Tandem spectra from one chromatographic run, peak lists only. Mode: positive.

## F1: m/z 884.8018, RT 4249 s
575.854 10
580.625 8
597.510 8
599.607 22
600.626 48
601.626 100
602.645 61
603.660 28
626.619 18
627.599 52
628.665 33
629.689 33
630.712 8
787.883 8
797.340 9
865.997 8
867.183 9
867.980 14

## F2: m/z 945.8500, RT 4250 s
613.691 19
639.597 33
653.012 24
661.681 100
662.568 27
664.600 33
675.574 38
676.655 26
689.662 45
772.127 18
886.894 36
887.974 36
903.989 17
909.364 28
910.866 19
917.802 28
927.470 79
928.910 81

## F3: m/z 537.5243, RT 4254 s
127.094 11
151.182 4
169.176 9
193.092 7
195.185 4
207.233 8
211.189 4
225.251 33
239.241 8
263.325 24
281.217 100
297.348 38
300.344 4
309.360 7
382.988 5
425.391 5
481.309 8
519.629 7

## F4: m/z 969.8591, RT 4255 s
555.506 5
559.417 9
574.616 10
611.884 6
659.613 7
674.766 11
687.048 8
698.417 6
786.739 11
868.895 6
909.591 9
913.217 7
933.245 11
934.202 6
937.317 7
951.181 100
952.071 50
953.101 22

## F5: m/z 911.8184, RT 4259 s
545.576 6
553.507 5
555.541 14
564.592 9
565.679 7
573.584 9
599.597 7
601.561 34
605.607 6
627.589 53
628.609 6
629.587 100
631.603 8
655.667 36
657.639 5
799.865 5
893.866 62
894.838 45

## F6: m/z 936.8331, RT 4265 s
311.354 4
589.616 18
590.670 6
591.646 9
629.663 3
637.551 7
639.661 4
649.326 3
650.567 11
651.536 10
652.646 11
653.664 12
654.644 4
679.650 5
723.628 3
877.555 3
919.816 100
920.707 5

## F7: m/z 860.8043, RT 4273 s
188.214 8
229.236 24
420.814 17
458.384 42
530.458 41
592.120 21
603.396 23
605.019 100
608.375 10
659.684 6
842.770 28
852.637 30

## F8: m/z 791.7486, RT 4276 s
97.101 22
111.116 10
181.082 9
184.073 100
185.077 12
218.040 10
229.216 39
257.247 21
273.963 7
298.316 7
315.118 7
343.764 8
466.859 8
530.444 7
603.093 8
603.648 7
616.936 8
757.972 8

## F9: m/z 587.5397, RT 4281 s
135.128 18
149.146 10
163.148 14
177.201 21
205.172 15
207.223 10
245.231 10
263.222 11
289.314 56
305.287 23
307.315 100
319.349 17
321.371 15
403.422 11
433.416 11
529.600 40
531.620 13
569.568 36

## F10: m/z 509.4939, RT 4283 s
113.121 10
127.114 15
151.191 6
169.206 18
207.202 10
211.220 6
225.284 32
229.271 6
245.231 9
281.303 100
291.221 20
337.413 4
383.294 5
454.061 4
479.204 8
482.345 5
491.328 10
499.141 6

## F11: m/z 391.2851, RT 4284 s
148.975 14
203.249 20
211.188 28
223.239 18
277.264 19
289.288 10
294.145 17
309.017 25
333.355 29
349.370 26
373.419 100
374.251 56
389.285 35

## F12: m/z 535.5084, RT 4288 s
99.124 29
120.996 36
155.135 43
195.172 24
219.218 64
225.200 38
253.027 25
269.204 28
281.253 100
289.332 28
293.139 31
295.218 22
365.024 30
474.124 31
475.699 19
479.445 23
503.361 22
517.451 29

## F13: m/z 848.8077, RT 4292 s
109.100 6
184.073 100
203.911 5
253.072 5
305.893 6
453.815 5
549.486 14
575.506 19
577.513 21
613.148 5
650.091 5
817.970 6

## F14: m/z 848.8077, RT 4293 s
213.040 26
340.311 25
486.540 45
545.250 18
597.551 43
666.649 14
670.769 100
711.390 49
737.566 14
788.975 27
789.787 40
798.558 58
812.495 35
816.981 32
821.185 40
831.333 80
832.842 38
838.952 41

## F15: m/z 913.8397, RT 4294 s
367.336 8
426.421 8
601.790 42
603.730 34
616.699 12
628.865 11
629.773 64
630.798 9
631.627 95
632.733 20
657.636 100
658.743 9
686.260 17
772.376 9
841.279 8
876.640 8
895.810 72
896.920 88

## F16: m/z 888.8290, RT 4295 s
313.366 6
548.550 9
558.614 7
559.616 6
577.459 7
578.786 9
603.632 58
604.639 100
605.624 40
606.656 62
623.455 4
631.748 37
632.658 85
633.634 7
702.737 5
748.189 5
870.924 43
871.934 10

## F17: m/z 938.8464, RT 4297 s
589.574 7
591.535 7
592.612 22
593.629 21
625.529 3
626.814 4
627.619 3
629.602 6
638.078 3
639.150 7
639.887 3
652.589 6
653.659 6
655.600 14
656.592 3
665.818 2
681.835 4
921.802 100

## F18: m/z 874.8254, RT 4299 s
90.007 1
95.086 4
97.101 2
107.085 1
109.101 3
121.101 2
125.000 2
135.116 2
184.073 100
185.076 17
186.077 6
263.237 1
265.254 2
575.503 15
577.518 11
591.133 1
601.518 10
603.538 3

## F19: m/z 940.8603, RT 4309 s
563.566 2
590.690 2
591.634 9
592.636 12
593.629 12
612.631 2
613.562 2
639.626 2
640.687 5
641.605 6
653.751 2
655.720 3
656.684 2
880.765 5
921.963 4
923.068 12
923.893 100
924.823 3

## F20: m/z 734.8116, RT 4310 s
153.158 1
155.060 1
169.176 1
183.197 2
184.037 12
211.157 1
674.687 1
675.595 1
702.917 1
715.569 1
716.613 8
717.752 100
718.391 2

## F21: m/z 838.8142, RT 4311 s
537.619 21
538.574 16
539.593 19
551.566 31
553.604 9
563.663 6
564.661 52
565.632 92
579.596 28
761.677 7
771.412 6
779.702 16
791.655 20
796.345 6
819.594 7
820.769 20
821.915 100
829.566 8

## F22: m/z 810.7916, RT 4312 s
363.271 11
447.750 15
499.414 25
558.345 63
571.561 84
586.898 100
627.433 20
665.755 13
680.609 12
722.793 40
751.558 58
791.843 8
792.819 46
793.902 39
798.457 31

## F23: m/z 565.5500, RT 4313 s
123.097 25
137.102 19
141.146 25
150.047 21
151.167 22
155.145 18
178.077 16
225.182 17
226.237 21
281.189 37
282.330 27
289.324 22
290.357 50
291.333 70
297.271 27
307.351 43
308.288 100
325.344 46

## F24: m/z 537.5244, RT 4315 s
127.140 21
137.180 7
141.089 21
155.189 33
169.153 26
179.160 5
225.267 54
263.310 44
281.234 100
291.323 8
297.351 25
299.296 6
309.248 5
313.358 8
504.264 6
519.611 26
520.430 21
529.256 6

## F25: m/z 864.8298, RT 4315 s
538.741 4
551.834 4
563.607 28
564.645 31
565.620 45
566.694 3
577.698 20
579.397 12
589.519 6
590.691 19
591.669 52
592.529 4
593.866 5
624.580 5
819.280 3
821.996 5
846.939 14
847.812 100

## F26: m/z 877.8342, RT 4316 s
230.911 51
340.331 47
373.866 100
408.003 29
604.681 46
749.662 24
775.853 26
777.373 36
797.550 24
816.160 24
819.616 57
821.911 78
840.495 44
841.630 79
849.217 89
857.312 45
859.279 60
860.333 25

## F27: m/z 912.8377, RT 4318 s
240.104 12
268.337 11
422.517 11
529.716 10
565.843 32
575.536 9
591.605 15
611.698 21
612.958 10
628.518 10
635.755 10
639.742 13
800.831 20
823.834 14
856.954 14
895.078 54
895.867 94
912.830 100

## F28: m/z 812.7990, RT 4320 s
224.017 22
240.259 47
352.345 57
417.378 27
468.433 81
489.758 32
515.557 51
564.645 40
565.785 38
571.577 49
630.570 100
651.730 31
717.308 73
794.979 38

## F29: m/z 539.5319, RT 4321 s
125.059 13
139.135 16
155.036 27
212.149 14
239.247 17
240.223 16
281.206 23
282.246 100
283.156 27
292.150 16
298.317 46
299.240 15
329.292 15
424.040 19
456.791 41
479.100 30
495.226 14
521.269 48

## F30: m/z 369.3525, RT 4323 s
135.089 41
147.073 39
149.105 26
161.099 57
175.115 33
189.123 49
203.135 58
215.137 45
219.249 28
229.191 33
233.201 66
243.191 100
247.235 27
257.196 55
259.228 70
273.216 56
287.254 72
369.357 99

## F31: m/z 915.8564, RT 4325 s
537.636 9
538.837 4
557.737 8
585.801 6
603.452 14
619.741 5
630.859 12
631.739 16
659.721 27
679.705 5
681.835 4
687.694 11
873.921 7
895.032 4
897.142 6
897.912 10
898.949 31
915.863 100

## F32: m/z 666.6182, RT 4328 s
270.280 14
283.342 16
307.363 16
312.330 47
356.348 23
423.446 16
441.269 19
523.586 19
537.485 24
554.376 22
606.325 38
609.520 94
610.517 100
622.034 20
641.850 27
648.416 19
650.669 18
657.407 14

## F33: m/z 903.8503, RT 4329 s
311.287 31
489.310 29
492.453 36
653.301 54
679.568 24
735.815 25
760.835 34
789.616 40
845.125 100
845.904 37
847.775 26
859.317 49
865.081 58
868.062 24
873.214 34
885.238 35
886.050 43
895.074 88

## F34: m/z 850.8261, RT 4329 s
95.085 7
97.000 5
141.175 5
146.983 7
184.073 100
219.108 6
239.236 7
293.990 6
310.146 5
551.373 6
552.503 16
577.518 12
578.522 39
589.517 5
611.135 5

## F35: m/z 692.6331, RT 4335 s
95.086 2
97.045 2
107.084 2
107.872 2
109.102 2
111.145 1
117.979 2
123.119 2
133.086 2
184.073 100
202.970 2
217.745 1
255.316 1
313.371 1
369.353 4
548.653 2

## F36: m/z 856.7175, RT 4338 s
184.026 100
537.557 5
546.038 3
551.511 6
574.665 4
577.860 4
599.519 5
600.495 8
838.112 4
838.774 9
839.870 4

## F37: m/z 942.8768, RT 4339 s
565.640 2
591.702 4
592.614 11
593.632 9
614.710 2
615.686 4
641.641 1
642.741 3
643.619 4
655.587 2
657.679 2
659.651 3
683.649 1
685.585 2
882.690 2
924.930 10
925.888 100
926.641 3

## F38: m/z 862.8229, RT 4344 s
563.720 26
565.625 11
577.674 59
579.699 12
591.672 17
722.752 18
732.531 12
743.932 11
750.795 14
803.960 14
821.831 12
823.874 13
827.792 17
828.493 13
831.128 13
844.754 100
845.724 69
853.438 28

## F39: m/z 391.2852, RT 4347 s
113.076 30
148.972 81
166.995 18
261.001 33
279.137 100
331.229 1
333.192 1
347.220 1
348.182 1
373.295 13
374.204 2

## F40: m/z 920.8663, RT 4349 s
311.340 1
587.675 1
588.551 1
593.735 1
611.684 1
636.625 2
639.684 2
647.664 1
649.592 2
661.722 1
668.274 1
696.935 1
737.867 1
861.764 6
893.261 1
902.809 2
903.997 2
920.856 100

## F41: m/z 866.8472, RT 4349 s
121.023 3
128.053 3
146.089 3
184.073 100
288.218 4
289.075 3
335.067 4
453.082 4
470.838 4
597.407 4
600.063 4
633.293 4
698.696 4

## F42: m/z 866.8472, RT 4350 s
537.632 7
538.691 5
539.577 6
551.680 4
563.584 4
565.566 36
566.581 19
567.633 34
579.636 35
591.880 9
592.640 42
593.581 74
607.699 12
621.645 7
754.694 6
807.772 11
848.730 30
849.808 100

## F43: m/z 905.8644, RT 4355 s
184.065 41
280.065 20
354.969 18
483.721 20
633.639 15
707.735 49
770.891 38
781.975 31
789.061 23
793.092 25
795.810 42
836.713 52
860.407 39
872.641 22
888.101 100
889.570 55
890.249 28
903.403 35

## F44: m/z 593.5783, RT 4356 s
155.153 57
183.151 44
198.229 37
210.165 33
225.247 28
254.059 30
291.337 43
292.342 58
293.307 28
307.356 40
309.347 49
310.248 100
311.346 35
317.294 33
324.334 36
325.213 31
335.341 35
364.237 48

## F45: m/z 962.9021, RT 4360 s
577.548 34
578.570 97
579.566 73
605.641 9
606.578 19
607.662 13
633.697 10
634.620 14
635.687 14
660.681 16
661.654 38
662.640 87
663.656 100
687.692 16
688.700 66
689.689 84
945.200 18
945.925 60

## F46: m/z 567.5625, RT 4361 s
113.145 33
151.126 30
156.160 33
169.164 37
183.234 40
184.087 41
240.260 62
253.298 25
254.304 74
255.985 31
297.338 37
298.355 70
310.367 100
435.500 35
511.353 44
532.535 24
549.476 65
550.339 32

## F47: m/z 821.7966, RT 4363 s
286.342 23
449.701 91
483.078 49
527.500 36
532.222 27
609.594 58
623.438 83
727.535 75
755.627 26
766.840 51
771.840 55
778.988 22
786.064 73
790.228 43
794.776 64
796.158 100
803.440 61
813.352 88

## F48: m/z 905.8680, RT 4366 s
184.050 17
577.572 20
578.601 30
603.736 23
604.695 39
605.618 57
606.552 100
631.685 17
632.643 43
765.021 14
793.636 14
800.723 15
845.874 14
846.659 45
870.279 21
887.405 30
888.219 17
888.918 55

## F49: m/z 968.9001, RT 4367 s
387.276 5
591.720 13
600.804 11
619.712 14
641.820 5
669.632 7
671.830 7
683.910 5
684.895 7
709.714 5
711.837 11
712.690 5
897.845 6
908.858 11
912.080 6
950.042 9
951.378 41
952.045 100

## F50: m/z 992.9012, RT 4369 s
597.684 8
609.664 7
623.593 4
625.480 21
626.579 8
645.626 5
647.683 100
681.775 4
688.695 6
707.660 13
709.748 26
710.809 14
711.761 8
719.781 10
735.716 18
736.828 6
737.674 4
975.799 77

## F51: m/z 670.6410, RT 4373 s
312.358 13
315.358 19
318.311 64
386.462 19
400.446 18
415.043 19
459.542 22
483.345 29
501.148 21
612.618 51
613.719 31
623.432 13
624.500 20
628.721 13
643.147 20
652.662 100
653.350 77
666.387 16

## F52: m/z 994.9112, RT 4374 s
611.521 4
625.465 4
639.793 5
645.624 14
647.639 15
648.717 8
649.753 11
667.645 2
673.755 3
693.619 3
695.425 5
711.737 4
721.854 3
934.723 3
976.248 4
977.005 14
977.963 100
978.910 4

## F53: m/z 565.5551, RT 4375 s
169.206 8
211.236 6
239.262 10
253.181 16
281.272 91
282.332 12
291.224 8
297.347 8
299.287 28
309.281 100
310.347 17
355.159 6
505.153 12
506.449 8
507.411 7
519.496 8
547.447 59
548.424 91

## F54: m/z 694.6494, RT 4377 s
106.881 46
123.118 50
125.069 38
134.996 45
157.148 45
162.166 44
177.973 45
184.072 100
193.102 44
204.142 49
235.965 41
252.721 49
311.296 57
509.198 54
533.388 44
583.832 39
630.964 50
639.792 52

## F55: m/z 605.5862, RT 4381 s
165.145 21
191.081 25
193.097 16
247.303 21
265.267 90
266.228 17
293.224 86
321.307 37
349.207 100
383.192 19
407.434 21
517.498 15
527.626 17
545.190 19
549.227 34
550.219 49
563.276 38
587.641 22

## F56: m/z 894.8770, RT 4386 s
95.055 3
113.922 2
118.892 3
129.857 2
135.868 2
146.982 4
184.073 100
207.809 3
249.836 2
429.824 2
524.924 3
649.707 3
756.796 3
781.965 3
818.509 3

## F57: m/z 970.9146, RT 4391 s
565.778 5
593.736 9
643.545 6
671.668 32
673.741 17
688.484 6
697.720 12
699.836 6
732.636 25
733.546 6
858.741 5
888.095 6
908.053 6
928.359 6
952.182 6
952.969 43
953.950 100
961.495 7

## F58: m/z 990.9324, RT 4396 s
577.555 18
578.570 42
579.546 32
603.663 9
604.596 29
605.595 32
606.573 21
607.569 15
662.736 12
663.772 8
688.681 17
689.710 36
690.721 82
691.690 100
716.715 31
717.701 41
973.028 10
973.949 42

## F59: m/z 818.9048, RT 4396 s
122.982 4
180.785 4
184.073 100
185.077 10
186.078 6
259.225 4
261.117 4
267.326 4
303.325 4
368.292 4
433.143 4
516.325 4
518.094 4
526.509 4
593.646 4
623.327 4
660.305 4
663.446 4

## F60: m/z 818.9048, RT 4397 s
184.113 100
454.516 8
467.197 8
562.466 11
624.725 9
658.683 13
659.577 14
663.530 8
704.509 11
730.456 9
759.438 23
777.050 8
784.839 8
787.018 7
792.854 7
800.815 79
801.939 60
803.032 11

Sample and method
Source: Homo sapiens
Acquired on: LTQ Orbitrap Velos
Method: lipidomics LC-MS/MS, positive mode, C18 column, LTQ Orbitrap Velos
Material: cultured lung cells, lipid extract
Extract: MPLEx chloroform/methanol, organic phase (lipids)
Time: 7 h
Treatment: pandemic H1N1 influenza virus (Cal04)
Strain: Calu-3
Dataset: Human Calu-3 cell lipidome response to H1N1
